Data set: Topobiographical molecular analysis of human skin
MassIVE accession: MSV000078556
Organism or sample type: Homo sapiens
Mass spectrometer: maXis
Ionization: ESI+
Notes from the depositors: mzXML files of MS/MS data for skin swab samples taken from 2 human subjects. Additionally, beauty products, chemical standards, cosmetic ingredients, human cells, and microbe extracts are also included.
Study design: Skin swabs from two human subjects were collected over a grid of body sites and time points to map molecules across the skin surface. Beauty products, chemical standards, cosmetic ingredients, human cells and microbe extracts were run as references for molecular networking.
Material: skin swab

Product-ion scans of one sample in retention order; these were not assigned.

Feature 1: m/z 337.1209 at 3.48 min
140.9999 29
143.0924 30
156.1127 29
167.0707 29
169.0840 34
170.1250 28
183.1321 26
188.1112 26
195.0324 30
203.1456 28
208.0694 26
249.1521 28
251.0104 26
256.2702 28
258.1261 26
265.1534 26
273.1814 26
291.0534 31
291.1111 28
301.1706 36
321.1319 26
335.1869 100

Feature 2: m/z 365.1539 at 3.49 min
99.0816 29
132.0906 30
142.0548 42
147.1185 31
181.0886 32
200.0795 30
205.0744 31
207.0997 30
209.1129 34
225.1027 43
235.1373 34
251.1521 34
257.1399 30
268.1177 38
285.2043 31
286.1184 31
293.1263 32
333.1286 30
349.1677 47
349.2604 39
363.1747 51
363.2126 100

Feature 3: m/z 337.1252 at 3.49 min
95.0503 23
111.0485 22
119.0841 21
122.0709 18
127.0078 25
130.0646 21
131.0870 21
187.1388 19
193.0658 27
193.1238 19
197.1400 24
212.1505 19
239.1238 20
245.0855 20
257.1016 22
263.1949 21
275.0787 30
279.1455 19
297.0953 20
327.1531 19
328.7014 20
335.1817 100

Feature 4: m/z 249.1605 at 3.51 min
115.0568 50
119.0884 48
124.0472 43
149.0931 41
153.0300 61
153.0891 41
155.1106 46
157.0531 43
160.0701 41
164.0364 54
174.0729 59
181.1516 52
211.0686 41
226.1061 52
229.0754 72
231.1358 41
233.1261 50
233.1582 100
237.0987 46
239.0776 50
239.1145 52
247.1261 52

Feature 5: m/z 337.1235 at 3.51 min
102.0666 16
141.0730 15
151.0979 20
156.1325 16
169.0555 17
170.1041 16
179.0995 17
188.0892 22
193.0961 18
201.0961 17
213.0985 17
217.0584 16
224.1044 19
225.1265 19
269.1050 21
289.1065 20
307.6647 20
313.1471 16
313.9710 17
320.1349 22
335.1396 34
335.1842 100

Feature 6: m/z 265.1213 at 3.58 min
105.0826 9
115.0550 29
116.0565 12
117.0700 25
127.0527 14
145.0644 11
157.1080 9
173.0593 71
174.0626 16
175.0767 12
183.1036 9
190.0596 25
203.0683 46
205.0850 100
206.0908 18
217.0850 25
218.1086 10
223.0972 10
232.1073 12
235.0959 12
263.0853 9
263.1274 11

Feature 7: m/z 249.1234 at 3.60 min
107.0537 66
116.0730 60
128.0700 60
131.0848 60
132.0883 57
135.1244 57
137.1334 60
147.0848 63
149.0980 57
163.1617 77
187.1525 66
201.0482 57
205.9895 57
210.0820 83
216.0695 63
217.0791 63
231.1087 63
233.0625 57
238.0673 77
238.2023 66
240.1057 100
247.0756 77

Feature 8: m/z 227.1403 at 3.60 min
91.0514 15
95.0840 16
107.0485 13
107.0835 25
109.1021 16
117.0662 15
119.0854 18
123.0806 24
135.1165 87
136.1255 20
139.0792 14
145.1017 20
147.0800 13
149.0608 15
153.1251 15
163.1118 100
163.9398 15
164.1155 44
181.1234 75
182.1272 17
209.1178 100
210.1201 15

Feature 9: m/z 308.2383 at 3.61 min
108.0518 47
110.0680 41
122.0622 41
136.0763 76
137.0868 100
148.0873 47
150.0882 46
153.1285 44
155.1082 69
156.9959 39
162.0840 39
179.1279 51
193.0594 44
206.0923 46
218.1497 39
232.0679 47
239.1761 41
244.2086 42
267.0931 44
273.1668 41
283.0885 64
289.1873 39

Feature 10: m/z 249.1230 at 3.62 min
101.0447 66
107.0475 57
111.0821 60
125.0969 77
139.0376 74
151.0515 74
153.0891 69
161.0851 60
162.0840 60
163.1092 74
172.0964 71
190.1620 74
190.8481 66
206.1322 60
207.0667 60
218.1026 63
219.1787 77
227.1179 77
229.2323 71
232.0739 60
234.1870 100
243.1253 74

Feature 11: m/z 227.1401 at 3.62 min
95.0857 21
99.0420 15
99.0757 13
121.1013 18
127.0692 12
128.0587 14
135.0850 15
135.1190 22
136.1297 13
139.1133 12
143.1066 12
146.1108 13
149.0586 59
150.0585 15
163.0702 19
163.1111 100
164.1172 17
181.1215 43
209.1176 94
210.1192 17
211.0947 13
225.1132 14

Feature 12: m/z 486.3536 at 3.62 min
103.0750 54
108.0890 15
129.0904 54
133.0853 20
147.1019 90
163.0702 18
173.1172 42
177.1113 36
186.0035 14
191.1258 27
209.0457 14
217.1396 22
221.1406 20
223.1321 15
235.1553 29
245.1388 15
261.1035 19
265.1566 29
279.1823 19
323.2053 19
469.2987 100
470.2995 25

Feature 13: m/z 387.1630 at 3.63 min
177.0553 20
191.0690 35
195.0651 25
205.0639 17
207.0792 20
211.1317 20
219.0734 24
247.0802 18
262.0623 21
277.0875 29
278.0569 23
279.1008 17
305.0782 18
307.0989 21
319.0974 50
337.1068 100
338.1113 25
339.1208 26
351.1262 22
352.1245 30
369.1320 78
385.2181 32

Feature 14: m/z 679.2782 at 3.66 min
123.0791 10
135.0796 8
181.0519 8
230.0369 9
251.1648 8
258.8390 8
327.8836 10
337.1027 70
338.1126 12
365.1358 100
365.2108 8
366.1383 37
367.2094 12
383.8843 8
400.2778 8
424.2565 8
565.6664 8
580.6755 9
583.7460 8
584.0247 8
666.1298 8
677.7576 9

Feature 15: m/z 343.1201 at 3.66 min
105.0330 44
106.0371 10
107.0928 7
146.0714 6
149.0543 6
151.1115 7
157.0856 6
163.0757 100
164.0785 14
181.0499 5
193.0879 5
199.1020 7
205.2197 5
209.1521 6
213.9732 5
231.1389 5
289.1784 9
291.2015 8
305.1764 5
305.2109 5
323.1893 8
325.0885 6

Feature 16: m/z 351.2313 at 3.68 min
93.0718 22
107.0908 19
111.0423 20
123.0417 34
181.1264 19
195.0922 19
205.1258 19
209.1114 19
228.1499 27
229.1722 22
235.1069 21
266.1225 19
275.1918 19
277.2221 20
292.0278 20
295.1725 20
307.2012 21
315.1879 19
317.2126 19
331.1213 20
349.1465 21
349.1963 100

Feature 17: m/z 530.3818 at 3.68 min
103.0753 79
123.0821 36
129.0936 38
145.1007 36
147.1003 38
155.1107 40
191.1256 70
217.1435 64
222.1383 38
235.1601 52
279.1921 44
306.2018 36
320.0213 36
365.1375 36
366.6677 46
448.1495 38
489.4827 40
489.9887 36
495.2802 36
513.3268 100
527.3381 59
527.8359 41

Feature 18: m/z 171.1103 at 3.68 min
91.0544 8
93.0641 8
94.0257 8
95.0851 34
97.0673 9
99.0757 7
105.0002 8
107.0842 14
109.0669 8
109.1009 40
113.0601 12
117.0716 8
119.0846 45
123.1211 7
127.1094 19
130.0125 8
135.0768 20
137.0964 31
144.0573 9
153.0906 12
155.1070 100
156.1053 7

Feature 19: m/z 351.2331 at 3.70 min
99.0797 25
105.0716 22
120.0582 22
120.0822 21
139.0705 20
151.0467 19
178.1031 19
195.1028 22
205.1571 20
211.0630 21
227.2079 27
242.1126 23
273.1388 22
279.1257 21
287.0004 21
289.1096 21
290.0468 20
293.1434 31
293.2013 22
305.1739 20
319.2179 20
349.1973 100

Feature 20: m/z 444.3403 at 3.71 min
103.0747 57
113.0565 24
128.0812 26
131.1080 51
132.0472 24
135.0781 25
139.0789 42
143.1103 32
147.1025 67
175.1302 100
178.9984 25
227.1313 27
233.0803 52
237.1096 30
259.0821 33
297.1468 25
340.2210 25
385.1103 25
385.2453 40
408.2253 25
427.2871 93
428.3042 25

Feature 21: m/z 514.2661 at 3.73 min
111.0432 20
155.0694 26
155.1031 8
156.0718 12
173.0812 18
175.0501 9
175.0908 7
217.1102 9
219.0766 37
261.1309 14
281.1109 64
307.1557 10
323.1697 16
365.1346 9
475.1596 8
479.2915 16
497.2173 100
498.2175 18
499.2186 9
500.2198 8
511.3013 8
512.2334 9

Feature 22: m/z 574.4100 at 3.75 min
103.0737 25
117.0909 18
129.0907 41
130.0940 12
147.1022 52
173.1188 28
177.1093 18
191.1287 19
221.1392 21
233.0815 12
235.1497 15
285.1573 12
337.1082 24
365.1368 100
366.1310 29
370.2169 14
377.1315 13
441.1473 22
530.3190 14
535.3057 13
557.3619 38
572.2578 15

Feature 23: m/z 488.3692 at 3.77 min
117.0704 42
131.1047 39
142.1212 41
147.1003 100
162.0688 44
175.1303 54
177.1105 58
191.1233 41
219.1581 41
263.0401 41
265.1048 42
291.1602 41
300.2705 47
320.2025 47
335.0548 41
377.1239 44
385.2390 46
434.2130 41
435.2729 42
443.1388 61
453.2870 41
471.3148 86

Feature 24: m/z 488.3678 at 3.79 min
103.0533 45
105.8884 49
111.0800 45
123.1200 47
131.1058 100
149.1003 43
162.1093 55
175.1334 70
195.1406 43
217.1434 53
219.1588 60
235.0946 53
243.0602 60
245.1369 60
415.2130 45
417.2372 49
469.2963 49
471.2324 49
471.3195 94
472.3264 64
473.3108 49
480.1790 49

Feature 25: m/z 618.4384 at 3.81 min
103.0763 81
129.0919 64
141.0683 42
147.0965 52
163.0782 42
172.0991 42
173.1190 100
191.1279 69
208.8071 43
219.1228 42
249.0862 40
260.1554 46
321.1604 45
337.1040 48
358.9528 45
379.7193 42
414.9133 45
431.2433 40
477.8987 43
504.7146 45
524.2831 46
601.3793 75

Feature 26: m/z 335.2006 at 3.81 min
105.0317 26
115.0760 23
135.0781 23
137.0635 26
144.0382 25
149.0594 100
150.0642 49
160.9816 23
169.1098 25
175.1487 23
188.9903 25
221.1229 28
225.0908 24
226.1301 32
227.2048 23
250.0977 24
252.0889 24
257.0666 29
265.0401 24
291.1958 28
299.1106 24
316.0992 25

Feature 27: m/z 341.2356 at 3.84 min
103.0738 19
105.0342 100
108.0167 10
131.0847 11
133.0848 27
139.1150 10
163.0761 100
164.0767 15
167.1041 10
178.0951 10
197.0173 12
217.1347 10
223.0847 11
223.1440 10
232.0889 10
243.0726 11
289.1833 21
293.1297 10
306.1774 13
309.1117 13
335.1678 10
339.1798 12

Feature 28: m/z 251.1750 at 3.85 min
95.0096 32
105.0333 54
109.1001 26
135.0781 26
137.1008 35
160.9897 33
191.1091 27
210.0934 27
216.1367 32
223.1380 33
233.1540 41
234.0987 24
235.1403 24
239.2345 24
240.1118 36
249.1456 100

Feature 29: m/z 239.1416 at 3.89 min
87.8620 2
91.0533 2
103.0574 2
105.0336 61
106.0373 9
111.1135 2
113.0586 2
135.0850 2
138.0523 2
139.0071 2
146.9859 2
149.1344 2
153.1227 2
163.0758 100
164.0798 19
165.0769 4
179.0836 2
180.1068 2
209.0543 2
218.0791 2
227.0579 2
233.1171 2

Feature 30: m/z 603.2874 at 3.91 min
114.0545 7
137.0589 8
155.0879 7
161.0982 7
169.0865 7
233.0078 7
261.1105 17
283.1898 8
353.1636 7
365.1364 100
366.1407 43
367.1602 10
369.2039 7
387.1571 9
405.2258 8
411.9256 7
431.2267 7
454.1168 9
494.2274 7
574.5348 7
599.2056 7
600.2768 7

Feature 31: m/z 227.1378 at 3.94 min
105.0331 51
105.0705 31
109.1043 31
113.0247 29
123.0800 27
133.1025 29
140.1181 27
141.0564 32
142.9765 28
149.0595 100
151.1116 42
166.0851 32
187.0979 31
192.1770 29
198.0483 33
207.1066 32
207.1447 31
209.1508 45
209.1922 29
210.1552 28
217.0906 31
225.1454 28

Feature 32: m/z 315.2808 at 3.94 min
95.0852 4
100.0816 4
105.0346 12
106.0397 4
121.1039 4
125.0978 3
134.9001 4
137.0634 4
148.9377 4
149.0595 72
150.0653 9
163.0777 4
191.0540 4
209.1346 4
212.2004 100
213.2037 14
220.1038 4
223.1201 5
239.1298 4
277.1755 4
295.2200 4
313.1768 5

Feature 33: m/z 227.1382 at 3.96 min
93.0717 27
105.0328 29
109.0689 27
109.1019 38
113.0607 38
133.1021 32
139.0118 27
149.0593 100
163.0752 30
167.1092 27
168.8616 38
173.1229 27
175.1328 26
183.1159 38
186.9593 27
193.1265 27
206.2349 31
208.0836 38
209.1577 31
212.1359 31
215.0272 32
225.0996 29

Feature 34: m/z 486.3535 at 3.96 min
103.0763 89
117.0910 25
139.0047 19
147.1017 100
173.1194 24
177.1172 24
191.1266 19
199.1299 23
208.0607 19
225.1474 19
240.1333 23
253.1539 19
261.1092 23
262.1107 28
263.0884 19
271.0969 25
323.0802 20
367.2390 22
381.1929 27
385.2237 19
454.0954 19
484.2967 33

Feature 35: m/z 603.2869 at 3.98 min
117.0059 4
117.0726 6
143.0805 4
160.9897 4
179.1129 4
221.0195 4
255.0907 4
261.1109 36
262.1125 7
275.1436 4
320.3307 4
321.1818 4
363.1276 5
363.1996 4
365.1354 100
366.1378 26
367.1419 5
367.2088 6
478.2596 4
485.1240 4
509.0659 4
574.3680 4

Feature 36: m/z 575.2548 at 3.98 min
93.0660 4
147.9881 5
149.0057 4
189.0962 5
207.0696 4
258.1037 4
260.1041 5
261.1099 42
262.1149 11
297.0474 6
313.0909 7
313.8478 4
337.1039 100
338.1049 25
339.1144 6
340.0660 6
343.0988 5
365.1353 9
388.2521 4
428.1808 4
468.5558 5
559.2696 5

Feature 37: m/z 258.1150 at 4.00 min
92.0312 1
105.0337 44
106.0369 6
117.0916 2
133.0187 3
148.0050 2
160.9906 6
163.0755 100
164.0785 18
165.0821 3
175.0119 1
179.0015 5
194.1946 1
197.0126 5
215.0249 3
224.0836 1
228.7539 1
236.0865 3
239.1282 45
240.1299 13
241.1374 4
245.0918 3

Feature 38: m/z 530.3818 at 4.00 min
103.0760 61
133.0862 26
135.0798 29
147.1012 100
149.1271 27
150.1048 26
171.1044 37
197.0145 27
201.0764 30
236.0712 27
261.1121 73
293.0548 26
293.1740 35
294.1465 27
311.0600 31
315.1313 26
333.0996 28
415.1591 46
457.1812 28
491.2923 28
497.7745 29
513.3344 36

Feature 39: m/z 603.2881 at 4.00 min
129.0642 2
131.0825 3
147.1161 2
173.0263 2
211.1323 2
221.1318 2
252.2531 2
258.1069 2
261.1104 18
262.1156 4
296.1707 2
347.1880 2
365.1359 100
366.1411 28
367.1373 4
432.2514 2
478.3117 2
505.7917 2
517.3359 2
550.6019 3
569.2709 2
601.2493 6

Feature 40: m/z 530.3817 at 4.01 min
103.0751 100
113.0607 49
139.0423 30
139.1127 30
147.1007 74
161.1170 43
171.1014 45
175.1330 49
178.0792 32
191.1290 54
195.1407 30
237.2214 30
261.1100 35
291.1552 41
323.2148 33
332.1387 37
346.1441 34
357.1544 30
365.1379 73
415.1619 55
418.2087 32
523.0684 37

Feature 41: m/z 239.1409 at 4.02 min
104.8536 3
104.9799 3
105.0342 52
106.0376 8
108.0435 3
116.0657 3
126.0416 2
134.9996 2
135.1128 2
137.0557 4
150.0659 2
160.0501 2
161.1311 2
163.0750 100
164.0289 2
164.0781 17
175.0646 3
215.0420 3
220.1286 4
233.0807 2
237.0725 5
237.0928 3

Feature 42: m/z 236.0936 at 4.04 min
100.9894 5
105.0334 39
107.0846 3
111.0441 8
113.0600 7
117.0910 15
123.0110 14
123.0435 5
124.0495 3
139.0072 9
141.0237 6
145.0182 21
155.0710 23
163.0289 15
163.0750 100
167.0014 4
177.0498 3
183.0440 3
214.0865 15
217.1055 4
225.0963 4
229.0801 5

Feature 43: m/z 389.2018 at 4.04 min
91.0553 15
95.0503 17
104.0590 16
120.0931 16
127.0751 17
155.0712 100
156.0748 38
173.0833 63
183.1402 20
217.1084 24
221.0828 19
224.1224 16
224.1432 16
228.0929 20
233.1172 16
236.0786 47
236.2027 19
237.1479 18
261.1275 38
345.1551 29
369.1429 16
387.1395 20

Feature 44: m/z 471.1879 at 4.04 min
101.0608 56
111.0465 73
112.0482 54
144.9513 59
193.1266 63
207.1298 54
213.1509 66
235.1178 66
236.0824 100
237.0346 54
254.1262 66
261.1100 88
277.1328 63
299.2070 54
328.1683 54
339.2280 54
349.1009 56
376.0784 80
433.2125 61
453.2488 56
468.2677 59
469.2430 78

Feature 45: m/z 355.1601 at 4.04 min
107.0818 2
145.0173 5
146.0402 3
155.0712 14
163.0251 3
166.0725 2
166.9979 3
167.1133 2
170.0576 2
181.0573 2
185.0587 2
214.0840 7
236.0802 100
237.0826 7
238.0737 4
251.0822 2
258.1006 2
261.1383 3
273.0654 7
291.0788 3
303.1511 2
314.9620 2

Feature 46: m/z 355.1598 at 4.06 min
139.0071 2
145.0196 2
150.0609 1
155.0691 11
156.0738 2
159.0694 2
163.0351 2
173.0791 1
181.0619 2
211.0655 2
211.1264 2
214.0843 5
229.0741 2
236.0806 100
237.0822 5
238.0788 2
255.0513 1
258.1021 2
261.1323 3
273.0624 12
291.0737 4
292.0800 2

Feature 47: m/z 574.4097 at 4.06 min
103.0755 17
147.1039 22
155.0717 12
163.0321 11
181.0713 13
203.0322 13
227.1238 12
236.0733 12
244.0668 18
261.1101 46
262.1164 15
301.1031 15
311.0570 14
333.2193 11
337.1056 100
340.0715 23
358.0823 17
359.1599 11
452.6898 12
460.1491 11
493.1007 11
517.3152 15

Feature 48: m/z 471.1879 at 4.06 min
117.0962 21
119.0038 19
148.1066 19
165.0797 18
172.0442 24
174.0845 18
177.0881 20
225.0191 20
233.0229 23
233.0745 26
239.1268 19
258.0941 19
261.1071 100
262.1109 37
262.1540 19
354.1357 23
376.0935 20
384.2543 20
419.2459 19
425.3054 19
438.2579 21
469.1885 27

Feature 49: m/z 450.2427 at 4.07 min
99.0420 6
110.0679 3
111.0447 7
124.0427 3
127.0775 9
137.0582 3
155.0696 18
175.0775 3
191.0733 3
203.1766 3
218.1083 3
236.0789 3
245.1311 4
257.0919 3
261.1359 3
294.1346 3
335.1310 3
413.2203 3
414.2269 4
433.2067 100
434.2096 37
435.2067 8

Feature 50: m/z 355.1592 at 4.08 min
97.0965 15
99.0420 14
123.1161 13
143.1113 13
149.0542 13
163.0282 25
173.0811 15
178.9990 20
229.0305 14
236.0807 100
237.0772 21
246.0835 14
253.1727 15
258.1068 37
258.1386 13
259.1043 13
277.1854 13
281.1321 13
329.1700 14
337.1688 17
339.1726 29
352.6553 15

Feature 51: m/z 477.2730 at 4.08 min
105.0334 27
106.0418 9
117.0908 28
123.0424 11
160.9940 8
163.0741 100
164.0802 10
199.0934 6
209.1576 7
221.1198 7
230.1151 8
239.1275 49
240.1278 11
245.1359 13
261.1093 18
289.1687 8
355.1653 7
379.6764 7
441.2504 9
445.2437 13
457.2404 9
460.2470 7

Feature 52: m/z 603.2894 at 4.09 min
101.0607 4
123.0438 4
136.0968 4
145.1039 4
166.0954 4
209.0974 4
225.0787 4
251.0953 7
261.1109 29
262.1142 6
265.1426 4
272.1470 4
289.1330 4
305.1760 5
327.0559 4
333.2120 4
343.9020 5
365.1342 100
366.1380 24
367.1385 7
407.7833 4
484.8085 5

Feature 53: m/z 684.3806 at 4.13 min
111.0445 43
127.0740 19
155.0705 97
173.0802 51
217.1070 68
261.1328 27
323.1714 46
345.1572 14
353.1327 12
353.2283 60
354.2347 12
389.1800 21
433.2040 100
434.2136 25
451.2220 19
477.2303 14
539.2687 29
561.2579 21
649.3098 85
650.3066 35
667.3151 46
668.3234 22

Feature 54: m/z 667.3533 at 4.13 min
101.0595 11
111.0439 37
127.0780 10
155.0695 100
156.0733 21
173.0795 33
217.1085 68
261.1313 13
323.1708 29
337.1031 10
345.1577 19
353.2288 13
389.1794 19
433.2049 81
434.2102 25
561.2542 16
605.2776 28
649.3085 83
650.3048 24
651.3137 16
664.4330 10
665.4213 10

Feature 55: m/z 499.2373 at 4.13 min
102.0687 8
179.0942 7
185.0232 8
187.8849 7
203.0889 7
245.0700 7
249.1897 7
259.0970 25
261.1100 100
262.1157 18
263.1130 7
283.1128 7
316.1946 7
319.2000 7
322.1779 7
334.0984 7
337.1096 20
363.1882 7
480.5321 7
481.2428 7
497.2140 8
497.2716 9

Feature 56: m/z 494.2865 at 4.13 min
105.0695 3
107.0846 4
109.0337 3
110.0743 3
111.0419 8
155.0700 18
175.1145 3
217.1061 5
219.0904 3
223.1369 3
259.0967 8
261.1078 4
304.1540 4
317.1323 3
317.1616 3
334.1165 4
389.1837 3
433.2400 4
477.1793 3
477.2328 100
478.2365 22
479.2415 4

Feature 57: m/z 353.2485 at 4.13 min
107.0887 29
121.0996 24
181.1142 25
186.1202 25
195.1073 32
201.1413 31
206.1379 25
210.1309 25
236.0775 24
240.1303 25
247.0537 27
258.0909 24
267.0982 26
289.1093 44
293.2080 33
300.1087 26
322.1125 46
333.2049 33
337.2330 26
347.1658 28
351.1701 26
351.2129 100

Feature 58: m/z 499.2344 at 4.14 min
131.0824 5
155.1031 5
164.1052 6
195.1100 5
215.1410 5
221.1110 8
224.0835 5
226.9500 6
252.1015 5
259.0947 12
261.1095 100
262.1099 14
291.1856 6
329.1918 5
334.1310 6
337.1063 11
338.1118 6
464.1758 6
479.2090 6
480.2519 7
497.2528 5
497.2937 14

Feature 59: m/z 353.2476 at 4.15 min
133.0819 35
173.1414 33
179.1101 38
190.0633 33
217.0995 38
228.0867 35
235.1311 35
235.1658 33
238.0826 37
239.1515 35
254.1134 33
257.1239 40
258.1068 41
267.0118 33
267.1418 40
268.1502 35
288.1467 40
305.0788 43
333.2084 35
335.2364 35
351.1692 79
351.2151 100

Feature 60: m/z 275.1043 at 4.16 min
89.1227 55
96.9948 61
99.0282 48
105.0346 52
113.0987 59
121.0646 52
127.0750 48
128.0632 52
130.8867 57
132.0837 55
134.9926 55
163.1119 100
166.1262 48
171.0338 77
180.0907 66
189.1570 50
193.0795 52
231.1116 50
235.0397 75
255.1509 50
259.2005 70
260.1201 68

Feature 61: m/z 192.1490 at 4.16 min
91.0533 7
100.0777 7
105.0344 17
105.0705 6
110.0304 7
116.0571 7
119.0492 100
120.0568 10
120.0864 8
123.1135 6
135.1186 10
161.0603 7
162.9686 6
167.9755 10
175.1524 7

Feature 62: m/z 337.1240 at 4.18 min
79.0091 54
175.1092 54
177.8006 68
183.0029 65
193.0795 62
200.0682 54
218.1143 65
237.1508 59
274.1878 54
277.0862 51
281.1956 59
290.3074 57
297.0781 57
313.1471 51
321.1745 68
321.3028 59
325.1242 51
330.1810 57
335.1057 84
335.1809 100
335.2218 95

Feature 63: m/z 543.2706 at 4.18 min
93.0679 38
121.1061 45
128.0654 52
130.0827 37
167.1066 38
218.0673 50
231.1751 38
275.0742 38
307.1511 55
317.1888 38
337.1033 100
359.2126 38
406.1492 42
422.7668 38
424.4856 45
473.3020 45
473.3562 43
489.9839 42
491.3581 43
498.4940 65
498.9988 38
507.4993 38
